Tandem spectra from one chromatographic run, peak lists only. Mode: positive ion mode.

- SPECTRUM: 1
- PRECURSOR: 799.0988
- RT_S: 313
M/Z | Abund
217.0186 | 66
393.0370 | 8
411.0476 | 100
587.0649 | 12
605.0769 | 34
780.5424 | 8
780.5731 | 9
781.5264 | 8
781.5615 | 7
799.1064 | 20

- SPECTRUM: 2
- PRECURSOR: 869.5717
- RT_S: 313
M/Z | Abund
184.0741 | 20
675.5433 | 100
869.5806 | 19

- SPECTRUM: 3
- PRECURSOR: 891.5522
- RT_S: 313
M/Z | Abund
638.4542 | 17
697.5296 | 100

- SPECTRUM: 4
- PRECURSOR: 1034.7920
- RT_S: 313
M/Z | Abund
514.4497 | 7
638.4420 | 38
638.4676 | 29
697.5223 | 100

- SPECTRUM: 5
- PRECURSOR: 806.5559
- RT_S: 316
M/Z | Abund
184.0733 | 23
550.3507 | 2
660.4592 | 2
661.4670 | 35
689.4648 | 2
690.4692 | 4
693.4553 | 2
706.4642 | 2
760.5478 | 2
806.5555 | 100

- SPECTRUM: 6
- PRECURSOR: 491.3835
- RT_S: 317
M/Z | Abund
59.0631 | 73
100.1142 | 7
101.1145 | 7
195.0253 | 10
195.0394 | 8
223.1349 | 6
297.2516 | 7
328.2319 | 6
379.1708 | 6
491.3906 | 100

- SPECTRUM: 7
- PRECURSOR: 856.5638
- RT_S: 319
M/Z | Abund
184.0714 | 12
577.5127 | 9
579.5104 | 10
698.4383 | 5
724.5345 | 4
796.5230 | 4
798.5444 | 9
798.5804 | 15
839.5413 | 5
856.5714 | 100

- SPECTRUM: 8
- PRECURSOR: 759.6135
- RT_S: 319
M/Z | Abund
184.0733 | 30
701.5583 | 100
759.6052 | 15

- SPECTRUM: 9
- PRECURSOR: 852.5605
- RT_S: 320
M/Z | Abund
184.0738 | 8
575.5026 | 100
835.5295 | 14
852.5524 | 69

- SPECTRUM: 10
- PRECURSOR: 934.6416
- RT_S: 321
M/Z | Abund
471.2379 | 11
527.3002 | 19
581.2379 | 11
637.3026 | 16
675.3522 | 10
693.3622 | 24
731.4141 | 16
749.4253 | 35
805.4877 | 12
934.6381 | 100

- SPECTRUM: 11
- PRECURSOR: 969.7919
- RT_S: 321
M/Z | Abund
175.1338 | 7
233.1723 | 5
291.2187 | 5
657.4768 | 100
952.7668 | 32
969.7949 | 100

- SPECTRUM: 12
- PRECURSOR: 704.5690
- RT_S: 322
M/Z | Abund
184.0738 | 35
185.0773 | 11
186.0782 | 8
686.5555 | 2
704.5618 | 100

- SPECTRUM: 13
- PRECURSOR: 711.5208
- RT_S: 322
M/Z | Abund
59.0622 | 43
444.2837 | 15
528.4960 | 33
570.4510 | 51
652.4848 | 100

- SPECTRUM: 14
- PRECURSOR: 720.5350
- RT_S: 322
M/Z | Abund
100.1139 | 2
184.0738 | 9
280.2742 | 1
461.7890 | 2
500.4785 | 5
518.4944 | 7
662.5128 | 4
680.4247 | 2
690.9920 | 4
720.5334 | 100

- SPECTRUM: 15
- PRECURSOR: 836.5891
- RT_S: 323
M/Z | Abund
184.0725 | 11
776.4739 | 5
778.5392 | 100
836.5957 | 23

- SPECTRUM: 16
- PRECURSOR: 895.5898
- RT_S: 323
M/Z | Abund
184.0737 | 20
701.5590 | 100
895.5875 | 20

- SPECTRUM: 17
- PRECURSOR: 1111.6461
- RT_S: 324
M/Z | Abund
116.9672 | 2
195.0366 | 42
664.4662 | 3
664.4977 | 4
723.5265 | 14
724.5175 | 2
917.5566 | 2
917.5887 | 3
1111.6385 | 100

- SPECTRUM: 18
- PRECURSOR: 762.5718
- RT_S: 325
M/Z | Abund
184.0727 | 16
704.5194 | 100
762.5748 | 21

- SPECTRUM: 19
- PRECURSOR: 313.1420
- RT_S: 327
M/Z | Abund
81.0735 | 5
91.0556 | 94
118.0864 | 5
149.0223 | 100
205.0819 | 41
240.1411 | 8
295.0840 | 20
313.1400 | 31

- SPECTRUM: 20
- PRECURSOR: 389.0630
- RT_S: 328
M/Z | Abund
116.9676 | 30
195.0358 | 100
371.0533 | 20
389.0634 | 6

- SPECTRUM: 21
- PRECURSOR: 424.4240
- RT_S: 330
M/Z | Abund
59.0626 | 99
162.9479 | 16
239.1507 | 12
250.2532 | 11
355.2511 | 22
364.2570 | 100
364.7571 | 21
407.3365 | 15
418.2123 | 13
424.4208 | 22

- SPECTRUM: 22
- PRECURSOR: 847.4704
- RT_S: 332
M/Z | Abund
195.0354 | 48
785.4676 | 6
787.5271 | 100
789.5422 | 6
847.4741 | 67

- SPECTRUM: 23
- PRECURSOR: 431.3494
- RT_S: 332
M/Z | Abund
116.9674 | 23
134.9810 | 6
165.0941 | 12
166.0922 | 7
167.0701 | 16
167.0911 | 5
195.0366 | 88
237.0823 | 100
403.3388 | 7
413.3724 | 5

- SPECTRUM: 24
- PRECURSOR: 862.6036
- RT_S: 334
M/Z | Abund
184.0732 | 11
804.5530 | 100
862.6082 | 17

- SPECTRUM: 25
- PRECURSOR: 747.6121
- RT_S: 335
M/Z | Abund
184.0729 | 91
689.5583 | 100
729.5833 | 4

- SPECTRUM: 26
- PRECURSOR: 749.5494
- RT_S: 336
M/Z | Abund
184.0733 | 6
185.0747 | 1
335.1317 | 1
566.4883 | 15
690.4792 | 19
690.5472 | 1
691.5539 | 3
691.5859 | 4
747.1740 | 2
749.5522 | 100

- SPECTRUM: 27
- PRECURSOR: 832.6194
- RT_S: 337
M/Z | Abund
184.0734 | 39
596.3824 | 5
607.4013 | 5
636.4077 | 6
647.4418 | 6
647.4642 | 5
676.4433 | 4
687.4562 | 5
687.4881 | 12
774.5621 | 100

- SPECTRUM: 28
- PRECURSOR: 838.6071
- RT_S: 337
M/Z | Abund
184.0728 | 14
753.5262 | 7
780.5540 | 100
838.5948 | 21

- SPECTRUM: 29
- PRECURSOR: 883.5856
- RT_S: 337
M/Z | Abund
184.0744 | 20
437.3607 | 25
469.3446 | 100
689.5568 | 99
883.5875 | 24

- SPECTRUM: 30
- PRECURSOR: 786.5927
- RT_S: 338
M/Z | Abund
184.0733 | 18
311.3168 | 3
502.3312 | 2
601.5239 | 8
645.4817 | 4
709.4069 | 3
728.5198 | 5
728.5777 | 10
769.5327 | 2
786.5952 | 100

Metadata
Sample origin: Homo sapiens
Study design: Fasted plasma from bipolar disorder patients and healthy controls was profiled by lipidomics after a 7-day diet journaling period. The aim is to find differences in lipid concentrations between bipolar and control subjects while correcting for diet, age, gender and medication.
Method: positive mode QTOF
Clinical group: bipolar disorder (type I)
Material: fasted plasma
Title: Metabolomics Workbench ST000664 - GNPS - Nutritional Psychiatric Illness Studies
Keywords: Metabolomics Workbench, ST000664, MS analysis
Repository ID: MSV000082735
